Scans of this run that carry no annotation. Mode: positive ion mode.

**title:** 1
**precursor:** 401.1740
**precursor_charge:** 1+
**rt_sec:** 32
      m/z Intensity
-------------------
 401.1746       999
 369.1480       471
 249.1064       128
 151.0722       122
 383.0555        85
 216.1223        54
 201.1634        54
 337.1219        48
 370.1514        44
 217.0801        37
 231.0882        34
 196.0968        29
 213.0772        29
 247.1664        15
 214.1070        13
  71.0855        12
 257.0449        12
 105.0695        12
 127.0390        11
  81.0698        10
 178.0850        10
 219.0964        10
 384.0564         9
$$$$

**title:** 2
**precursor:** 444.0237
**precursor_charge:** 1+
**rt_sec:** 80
      m/z Intensity
-------------------
 296.0233       999
 134.0597       781
 224.0003       766
 272.0238       635
 297.0312       623
 314.0331       489
 273.0316       444
 222.9928       376
 315.0412       318
 194.9610       275
 241.0028       260
 266.9822       132
 242.0096       132
 267.9886       129
 356.0465       118
 222.0041       104
 180.9814        82
 110.0600        78
 309.0547        78
 341.0174        76
 422.8239        76
 151.9793        71
 336.0125        69
 340.3332        68
 204.9839        66
 151.0725        64
 181.9890        60
 132.1321        59
 220.2149        58
 107.1116        58
$$$$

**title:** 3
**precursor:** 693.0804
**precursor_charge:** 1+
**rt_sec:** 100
      m/z Intensity
-------------------
 357.0366       999
 359.0338       987
 358.0384       179
 360.0394        38
 328.2933        27
 332.0868        22
 116.8663        21
$$$$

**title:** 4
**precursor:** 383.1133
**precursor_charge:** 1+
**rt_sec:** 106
      m/z Intensity
-------------------
 301.0312       999
 289.0315       838
 319.0414       355
 302.0343       237
 290.0352       212
 303.0271       182
 259.0204       158
 337.0518       146
 291.0282       146
 190.0861       106
 247.0908       100
 320.0451        84
 247.0212        83
 321.0403        73
 351.1121        73
 151.0726        61
 338.0554        61
 323.1163        57
 130.0650        54
 249.0655        51
 148.0755        30
 172.0753        29
 271.0213        28
 180.0384        27
 360.2470        26
 261.0175        23
 232.0521        22
 324.1172        21
 236.0207        20
 260.0033        20
 228.1963        20
 118.0651        20
$$$$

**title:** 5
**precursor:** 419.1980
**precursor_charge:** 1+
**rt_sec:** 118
      m/z Intensity
-------------------
 249.1063       999
 205.0803       843
 237.1065       240
 419.1997       164
  90.9766        35
  71.0854        33
 149.0234        33
 161.0544        32
 157.9933        30
 250.1097        28
 396.2230        26
 227.2851        25
 193.0810        22
 294.2778        22
  90.0049        21
$$$$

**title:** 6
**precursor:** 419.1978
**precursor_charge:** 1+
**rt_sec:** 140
      m/z Intensity
-------------------
 249.1065       999
 205.0804       573
 237.1064       150
 419.1993       137
 250.1092        71
 161.0542        60
 193.0809        41
$$$$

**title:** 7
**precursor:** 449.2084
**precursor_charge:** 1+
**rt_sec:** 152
      m/z Intensity
-------------------
 387.1713       999
 249.1066       941
 205.0804       706
 173.0543       279
 237.1065       255
 419.1976       205
 217.0802       143
 161.0541       115
 388.1728        94
 231.0645        78
 250.1093        52
$$$$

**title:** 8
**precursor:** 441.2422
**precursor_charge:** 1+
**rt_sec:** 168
      m/z Intensity
-------------------
 195.0986       999
 183.0986       701
 151.0723       491
 153.0880       483
 165.0880       329
 345.1632       247
 227.1246       229
 163.0723       200
 377.1904       145
 181.0828       131
 209.1142       109
 197.1143        82
 215.1238        70
 196.1022        47
 164.0808        35
 346.1653        32
 401.0833        30
 139.0726        29
 399.1015        28
 184.1013        27
 193.0831        25
 116.0703        24
 207.0982        24
 378.1936        23
 152.0763        22
$$$$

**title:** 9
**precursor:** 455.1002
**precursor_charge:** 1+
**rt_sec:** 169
      m/z Intensity
-------------------
 265.0378       999
 247.0272       403
 283.0482       339
 349.0582        98
 288.0536        81
 220.0642        81
 266.0414        72
 307.0477        52
 241.0378        51
 229.0158        38
 331.0466        36
 282.0643        31
 415.0689        27
 151.0726        27
 248.0305        25
 195.0986        25
 413.2646        24
 238.0746        24
 357.0273        23
 284.0512        23
 289.0336        22
 330.0642        21
 270.0433        21
 264.0540        20
$$$$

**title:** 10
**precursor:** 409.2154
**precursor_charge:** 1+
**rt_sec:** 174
      m/z Intensity
-------------------
 195.0985       999
 165.0880       655
 151.0723       313
 227.1246       224
 183.0985       145
 153.0880       116
 196.1021        47
 259.0597        27
 163.0725        27
 181.0830        27
 409.2180        25
  86.0962        25
 277.0700        23
 166.0925        21
 213.1094        20
 239.1240        20
$$$$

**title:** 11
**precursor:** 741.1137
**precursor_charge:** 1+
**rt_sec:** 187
      m/z Intensity
-------------------
 437.0897       999
 265.0379       399
 455.1004       204
 438.0931       156
 235.0596       130
 247.0266       121
 283.0484       100
 395.0791        99
 507.0573        47
 525.0695        44
 456.1042        36
 377.0685        31
 266.0408        29
 223.0275        29
 279.0172        28
 419.0777        28
 250.0140        27
 288.0528        23
 241.0380        21
$$$$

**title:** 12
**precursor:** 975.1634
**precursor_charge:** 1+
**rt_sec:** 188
      m/z Intensity
-------------------
 437.0894       999
 265.0378       287
 455.0999       235
 507.0578       134
 525.0690       132
 438.0930       125
 395.0790        85
 247.0266        82
 283.0480        65
 419.0775        37
 548.0836        30
 456.1034        24
 377.0688        23
 279.0168        21
 526.0739        21
 266.0410        20
$$$$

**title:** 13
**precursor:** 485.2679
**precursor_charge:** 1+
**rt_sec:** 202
      m/z Intensity
-------------------
 239.1246       999
 163.0722       861
 195.0984       648
 151.0723       507
 165.0879       422
 183.0986       263
 227.1247       247
 209.1139       202
 357.1636       202
 389.1895       199
 207.0985       168
 271.1504       161
 153.0879       158
 177.0876       142
 198.0868       139
 421.2162       123
 225.1091       100
 253.1401        83
 181.0824        80
 237.1085        80
 102.0911        74
 301.0970        69
 240.1278        65
 197.1145        53
 179.1041        52
 180.0768        49
 241.1403        23
 442.1821        23
 453.2419        23
 485.2699        22
 196.1014        21
$$$$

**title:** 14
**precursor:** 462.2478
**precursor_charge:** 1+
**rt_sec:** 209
      m/z Intensity
-------------------
 202.1797       999
 462.2476       276
 102.0911       160
 261.0752        86
 203.1832        62
 183.0986        42
  62.0601        38
 362.1586        34
 217.0851        31
 151.0722        30
 153.0879        27
 184.1693        24
 215.1248        20
$$$$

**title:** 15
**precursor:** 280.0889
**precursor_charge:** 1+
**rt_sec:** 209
      m/z Intensity
-------------------
 217.0853       999
 261.0750       788
 243.0645       301
 218.0887       234
 280.0889       219
 233.0802       218
 262.0784       218
 215.0697       156
 189.0906        90
 235.0961        89
 244.0678        77
 187.0749        76
 175.0749        59
 199.0748        49
 234.0835        48
 216.0730        39
 219.0646        35
 161.0955        31
 185.0591        26
 139.0863        24
 205.0853        24
 174.0672        22
 236.0992        22
$$$$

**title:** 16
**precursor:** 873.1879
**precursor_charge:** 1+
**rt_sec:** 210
      m/z Intensity
-------------------
 309.0636       999
 595.1105       704
 551.1214       660
 291.0531       486
 335.0427       449
 353.0532       341
 533.1107       250
 489.1208       177
 327.0740       158
 471.1101       131
 507.1310       125
 273.0420       115
 596.1133       106
 552.1246       102
 317.0319       101
 310.0670        79
 332.0799        59
 307.0479        49
 577.0997        47
 569.1306        41
 534.1138        40
 358.0584        37
 592.1476        34
 292.0565        33
 314.0688        31
 336.0462        31
 279.0535        27
 490.1238        27
 515.1005        26
 354.0573        24
 525.1422        23
 299.0204        23
 508.1344        21
$$$$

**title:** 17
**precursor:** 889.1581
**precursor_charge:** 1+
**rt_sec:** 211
      m/z Intensity
-------------------
 549.0828       999
 290.0227       670
 531.0723       440
 523.1031       424
 536.0751       386
 537.0784       193
 550.0860       185
 567.0903       183
 505.0916       181
 291.0262       161
 504.0847       153
 289.0146       153
 307.0252       145
 333.0046       142
 593.0721       139
 522.0960       131
 217.0853       130
 611.0807       115
 513.0612       114
 351.0150       113
 575.0612       113
 476.0902       108
 518.0639       107
 548.0778        99
 261.0751        96
 532.0749        95
 487.0833        93
 276.0071        90
 554.0853        90
 314.9937        85
 557.0512        78
 477.0959        78
 305.0087        75
 524.1058        70
 308.0322        68
 503.0776        56
$$$$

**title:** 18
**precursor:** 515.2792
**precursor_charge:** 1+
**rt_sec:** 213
      m/z Intensity
-------------------
 195.0985       999
 225.1089       476
 165.0880       474
 163.0722       433
 227.1245       251
 151.0723       189
 239.1246       180
 257.1352       131
 207.0984       104
 102.0912       103
 177.0880        79
 384.7717        63
 196.1014        45
 123.1166        39
 213.1089        36
 385.2736        36
 261.0747        35
 202.1071        34
 226.1121        29
 181.0829        26
 389.1891        24
  84.0806        23
 283.1498        20
 184.1691        20
$$$$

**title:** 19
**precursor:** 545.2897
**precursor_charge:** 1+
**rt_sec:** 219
      m/z Intensity
-------------------
 225.1088       999
 163.0722       891
 195.0985       498
 239.1244       380
 207.0983       304
 257.1350       252
 177.0878       242
 165.0881       211
 151.0723       127
 181.0828       117
 283.1499        83
 505.1240        73
 227.1244        64
 226.1118        46
 301.1618        46
 357.1638        42
 209.1140        41
 269.1345        40
 243.1196        38
 378.0599        36
 419.2018        35
 271.1502        35
 164.0748        32
 318.0382        27
 208.1010        26
 240.1263        24
 389.1888        24
 387.1731        24
 451.2249        22
 223.1296        21
$$$$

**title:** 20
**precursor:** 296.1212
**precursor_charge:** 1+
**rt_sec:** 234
      m/z Intensity
-------------------
 259.0904       999
 217.0855       522
 277.1053       503
 241.0859       370
 260.0990       219
 205.0856       169
 257.0802       162
 231.0984       150
 203.1075       150
 278.1100       142
 296.1204       136
 218.0889       133
  69.0334       127
 242.0893       105
 213.0918        91
 229.0855        88
 219.1016        72
 258.0837        65
 215.1057        64
 201.0908        60
 189.0909        43
 193.0493        43
 230.0888        42
 232.1068        39
 206.0888        38
 204.1101        37
 275.0909        32
 203.0701        31
  55.0180        30
 214.0948        29
 204.0775        25
 233.1096        24
 239.0697        23
 202.0940        23
 249.1107        22
$$$$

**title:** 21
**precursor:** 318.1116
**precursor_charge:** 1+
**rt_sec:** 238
      m/z Intensity
-------------------
 272.0798       999
 290.0903       289
 295.0956       142
 254.0690       119
 273.0830        59
 236.0576        37
 277.0843        26
 229.0736        25
 148.0753        21
$$$$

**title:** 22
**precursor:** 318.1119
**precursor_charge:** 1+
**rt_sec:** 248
      m/z Intensity
-------------------
 272.0868       999
 290.0904       229
 295.0957       151
 174.0546        94
 273.0921        93
 254.0685        90
 275.0732        41
 118.0861        37
 277.0856        33
 236.0579        32
  72.0807        30
 227.1179        25
 273.1238        25
 229.0732        22
 278.0503        22
 313.1064        22
 186.0745        21
$$$$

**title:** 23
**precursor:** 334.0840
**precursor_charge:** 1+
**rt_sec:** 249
      m/z Intensity
-------------------
 272.0912       999
 293.0576       731
 288.0522       500
 270.0418       448
 334.0836       175
 311.0682       170
 294.0606        67
 300.0860        67
 158.9736        59
 289.0530        53
 257.0809        53
 273.0737        52
 252.0302        45
 293.1299        39
 274.0783        37
 271.0442        31
 176.9842        29
 236.0889        27
 260.0887        26
 317.0804        22
 161.0958        21
$$$$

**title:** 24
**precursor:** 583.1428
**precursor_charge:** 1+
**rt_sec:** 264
      m/z Intensity
-------------------
 583.1495       999
 565.1343       404
 457.1267       159
 273.0752       150
 501.1171       143
 479.0785       122
 519.1274       108
 231.0648       105
 243.0645        90
 289.0699        78
 429.1326        75
 259.0594        71
 317.0648        64
 566.1393        63
 505.0563        62
 379.1166        55
 415.1166        55
 203.0699        54
 247.0601        53
 547.1280        53
 389.1011        51
 439.1168        48
 475.1398        47
 401.1382        46
 275.0546        45
 245.0802        44
 387.1212        44
 257.0439        42
 265.0163        41
 541.1396        41
 271.0599        40
 435.0898        38
 443.0618        37
 411.1231        35
 456.1148        34
 269.0797        32
$$$$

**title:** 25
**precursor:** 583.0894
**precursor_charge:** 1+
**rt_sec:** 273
      m/z Intensity
-------------------
 237.0211       999
 583.0854       989
 269.0439       681
 265.0160       634
 479.0781       417
 317.0656       370
 305.0651       355
 213.0541       337
 266.0233       310
 209.0262       290
 565.0707       290
 505.0578       262
 312.0938       229
 259.0602       189
 311.0901       188
 287.0546       183
 257.0442       158
 221.0444       155
 243.0646       145
 273.0742       135
 221.0258       130
 435.0889       126
 151.0386       118
 521.0901       114
  84.9740       113
 222.0335       111
 267.0312       109
 193.0319       107
 539.1005        82
 461.0677        81
 489.0641        67
 445.0708        64
 247.0054        63
 273.0219        57
 238.0249        54
 386.1742        54
$$$$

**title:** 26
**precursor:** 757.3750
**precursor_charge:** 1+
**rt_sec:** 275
      m/z Intensity
-------------------
 437.2150       999
 343.1508       189
 438.2180       175
 203.1039        51
 401.1940        46
 163.0363        26
 344.1541        23
$$$$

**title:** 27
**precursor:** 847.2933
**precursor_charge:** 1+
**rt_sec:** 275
      m/z Intensity
-------------------
 415.2317       999
 433.0687       741
 312.1697       541
 415.0583       391
 437.2146       367
 199.1436       266
 376.0474       249
 302.1492       243
 358.0370       212
 171.1487       197
 416.2359       188
 415.1728       179
 369.0528       162
 217.0967       137
 433.1815       129
 330.1800       126
 256.1805       116
 238.1543       112
 358.2115       108
 397.1618        92
 314.0474        86
 313.1731        85
 387.0629        82
 434.0640        79
 189.1017        71
 416.0616        54
 438.2163        49
 434.2019        48
 115.0863        43
 132.0804        40
  86.0961        39
 378.0491        37
 432.2381        35
 330.0418        35
 434.1149        34
 210.1596        34
$$$$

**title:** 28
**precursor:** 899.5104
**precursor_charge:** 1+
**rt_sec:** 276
      m/z Intensity
-------------------
 437.2146       999
 485.2861       319
 438.2176       146
 486.2896        48
 401.1938        39
 439.2299        27
$$$$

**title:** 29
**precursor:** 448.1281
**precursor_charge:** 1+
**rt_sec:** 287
      m/z Intensity
-------------------
 392.0653       999
 411.2873       765
 448.1300       547
 412.2910       268
 336.0030       222
 429.2975       207
 393.2770       141
 393.0683       133
 269.1894       109
 345.0157       106
 430.3024        76
 297.2206        69
 152.0563        65
 203.1791        63
 345.0605        61
 430.0745        58
 328.0630        54
 374.0556        54
 329.0663        53
 394.2808        51
 344.0585        51
 300.0685        50
 278.9820        46
 287.1998        42
 187.1477        41
 271.2054        40
 213.1633        40
 350.0547        39
 343.2248        39
 123.0799        37
 359.0378        37
 251.1788        36
 429.0727        35
  95.0853        35
 270.1928        35
 315.2287        35
$$$$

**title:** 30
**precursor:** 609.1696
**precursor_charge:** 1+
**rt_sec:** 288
      m/z Intensity
-------------------
 298.0703       999
 272.0915       710
 273.0740       457
 289.0700       361
 231.0649       283
 303.0311       251
 574.1331       239
 519.0900       156
 591.0791       151
 259.0631       124
 528.1288       123
 272.0663       114
 243.0638       102
 217.0491        97
 486.1177        92
 319.0258        92
 219.0648        84
 547.0880        77
 195.0284        74
 299.0744        74
 518.0980        73
 255.0649        73
 275.0318        69
 514.1154        69
 512.1324        67
 274.0782        64
 291.0322        64
 590.0779        64
 257.0443        59
 271.0592        58
 442.1290        56
 314.0474        56
 282.0763        49
 575.1367        49
 508.0687        49
 304.0363        48
$$$$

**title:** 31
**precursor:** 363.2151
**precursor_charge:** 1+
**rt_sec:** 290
      m/z Intensity
-------------------
 345.2046       999
 327.1944       813
 123.0437       720
 187.1477       538
 309.1840       463
 107.0853       435
 147.1164       416
 145.1008       411
  81.0697       406
  95.0853       405
 223.1684       392
 205.1582       371
  95.0489       344
 121.1009       339
 141.0543       329
 221.1162       316
 119.0852       305
 109.1009       297
 121.0645       279
 201.0907       266
 125.0958       264
  93.0697       255
 133.1010       250
 250.1046       239
 299.1995       230
 159.1165       228
 243.1376       216
 203.1062       194
 225.1270       188
 201.1635       186
 281.1893       181
 346.2075       178
 105.0697       174
 287.1650       173
 221.1512       171
 211.1119       170
$$$$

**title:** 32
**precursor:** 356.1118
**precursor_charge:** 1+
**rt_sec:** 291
      m/z Intensity
-------------------
 356.1122       999
 257.0439       231
 312.0859       188
 177.0519       126
 201.0882        67
 203.1039        60
 300.0861        45
 328.0702        38
 253.9981        30
 338.1047        24
 310.1176        23
 258.0475        23
 272.0081        20
 313.0904        17
 328.1161        17
  62.0602        16
 202.0913        13
 229.0491        12
  95.0852        11
 289.0699        11
 261.0755         9
 178.0554         9
 226.9504         9
 240.9667         8
 320.2579         8
  81.0697         8
 283.0594         7
 107.0853         7
 121.1011         7
 274.0695         7
 303.0505         7
 213.0654         7
 159.1173         7
 286.0698         6
 133.1016         6
 109.1016         6
$$$$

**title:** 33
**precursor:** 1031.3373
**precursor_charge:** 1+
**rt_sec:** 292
      m/z Intensity
-------------------
 547.1335       999
 420.0700       474
 360.0490       180
 232.9863       152
 293.0072       117
 460.1014        94
 208.0024        93
 548.1365        91
 333.0383        73
 273.0174        65
 300.0281        58
 190.9760        41
 588.1590        38
 421.0732        34
 311.0177        24
 401.0759        23
$$$$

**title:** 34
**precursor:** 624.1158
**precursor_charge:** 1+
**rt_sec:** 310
      m/z Intensity
-------------------
 259.0598       999
 589.0786       270
 287.0556       252
 331.0260       236
 285.0391       234
 260.0468       156
 303.0306       146
 203.0698       146
 315.0314       132
 231.0650       118
 275.0347       111
 257.0445       109
 243.0645        84
 245.0456        79
 288.0613        67
 485.1233        65
 271.0597        60
 261.0560        59
 247.0406        59
 590.0791        49
 244.0716        46
 272.0659        45
 213.0539        44
 529.1142        44
 273.0742        39
 607.0871        39
 289.0693        37
 229.0494        37
 319.0262        37
 217.0492        31
 286.0454        30
 189.0534        30
 545.0898        29
 583.0898        28
 301.0161        26
 499.0832        26
$$$$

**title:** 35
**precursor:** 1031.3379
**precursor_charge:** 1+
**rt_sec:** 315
      m/z Intensity
-------------------
 547.1337       999
 420.0701       404
 360.0492       302
 300.0282       105
 548.1367        99
 342.0386        61
 208.0025        55
 250.0130        45
 333.0385        43
 393.0594        43
 378.0598        39
 232.9863        36
 273.0166        33
 282.0177        32
 318.0387        30
 293.0074        28
 421.0735        28
 460.1016        28
 232.0023        23
$$$$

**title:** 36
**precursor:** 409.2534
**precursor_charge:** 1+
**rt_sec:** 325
      m/z Intensity
-------------------
 409.2552       999
 368.0204       276
 345.0045       241
 363.0151       218
 369.0234        49
 391.2612        36
 346.0076        31
 368.1811        30
 364.0184        28
 267.1741        23
 326.9921        23
 369.2039        22
 374.1017        21
 229.1576        20
 313.2152        19
 365.2658        18
 358.9837        16
 386.0315        15
 121.0664        14
 326.0647        13
 145.1029        13
  95.0871        13
 123.0820        13
 179.1065        13
 107.0872        13
 133.1030        13
 272.0670        12
 109.1028        12
 295.2036        12
 392.1837        12
  81.0714        11
 119.0873        11
 204.0649        11
 350.1386        11
 137.0979        10
 265.1580        10
$$$$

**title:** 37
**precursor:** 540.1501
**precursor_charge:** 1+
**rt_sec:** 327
      m/z Intensity
-------------------
 233.0439       999
 205.0491       344
 523.0646       253
 177.0542       136
 234.0473        73
 480.0462        72
 495.0696        66
 165.0881        28
$$$$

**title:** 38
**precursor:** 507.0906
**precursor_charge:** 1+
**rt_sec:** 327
      m/z Intensity
-------------------
 489.0751       999
 507.0924       535
 471.1064       331
 490.0796       172
 207.0650       142
 301.0337       123
 378.0723        69
 472.1086        55
 177.0544        38
 273.0750        38
 233.0438        30
 205.0489        28
 428.1194        24
 465.2540        24
 234.0479        23
  69.0698        22
  95.0854        21
 284.0560        21
$$$$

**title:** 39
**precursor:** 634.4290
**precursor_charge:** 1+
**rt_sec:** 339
      m/z Intensity
-------------------
 316.2838       999
 275.1613       573
  60.0445       542
 298.2732       137
 317.2868       110
 280.2632        99
 285.0402        65
  81.0698        44
  95.0851        39
 109.1011        27
 314.0485        21
$$$$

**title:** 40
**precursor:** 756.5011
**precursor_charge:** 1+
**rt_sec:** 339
      m/z Intensity
-------------------
 441.2259       999
 316.2837       844
 277.1063       458
  60.0445       416
 442.2292       187
 280.2628       116
 317.2872       110
 298.2733        97
 199.1324        61
 278.1098        52
 249.1115        44
 215.1264        39
 215.0698        37
 233.0802        36
  95.0852        35
 259.0949        31
  81.0698        31
 109.1009        31
 187.0751        27
$$$$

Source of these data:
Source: Alternaria
Acquired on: Q Exactive
Extract: ethyl acetate
Method: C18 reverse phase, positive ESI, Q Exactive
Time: 3 weeks
Material: fungal culture extract
Study: Chemical and Genetic Fungal Diversity
Repository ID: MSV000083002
